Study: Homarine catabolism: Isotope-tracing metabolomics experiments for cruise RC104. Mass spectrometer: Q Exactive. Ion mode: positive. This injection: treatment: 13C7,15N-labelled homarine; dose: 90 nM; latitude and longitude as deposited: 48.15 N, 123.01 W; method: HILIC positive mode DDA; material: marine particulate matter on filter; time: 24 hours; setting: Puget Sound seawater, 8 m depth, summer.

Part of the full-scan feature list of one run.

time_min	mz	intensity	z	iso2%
5.60	240.2321	7.0e3	-	-
5.62	300.9976	3.1e4	-	-
5.62	68.0502	1.1e4	-	-
5.62	165.1386	1.1e4	-	-
5.62	450.1836	1.1e4	-	-
5.62	358.2010	8.3e3	-	-
5.62	278.2025	6.5e3	-	-
5.62	314.0916	6.3e3	-	-
5.62	222.1124	6.0e3	-	-
5.62	294.2062	5.8e3	-	-
5.65	84.0579	4.8e4	-	-
5.65	521.3583	2.2e4	-	-
5.65	316.9716	1.2e4	-	-
5.65	262.1720	1.1e4	-	-
5.65	236.0731	1.1e4	-	-
5.65	347.3055	9.7e3	-	-
5.65	262.1648	9.5e3	-	-
5.65	378.8732	8.1e3	-	-
5.65	179.0637	7.8e3	-	-
5.65	239.0961	7.5e3	-	-
5.65	144.1019	7.5e3	-	-
5.65	335.0283	7.3e3	-	-
5.65	109.0844	6.7e3	-	-
5.67	131.0428	3.2e4	-	-
5.67	154.1186	2.6e4	-	-
5.67	83.0658	2.2e4	-	-
5.67	216.0202	2.1e4	-	-
5.67	244.1906	1.1e4	-	-
5.67	138.9688	8.6e3	-	-
5.67	85.0676	7.9e3	-	-
5.67	296.0455	7.7e3	-	-
5.67	260.1604	7.0e3	-	-
5.69	139.0519	3.5e4	-	-
5.69	277.9218	2.9e4	-	-
5.69	243.2066	1.7e4	-	-
5.69	102.1281	1.3e4	-	-
5.69	610.1838	1.0e4	-	-
5.69	212.0740	1.0e4	-	-
5.69	143.1543	9.8e3	-	-
5.69	111.0394	8.9e3	-	-
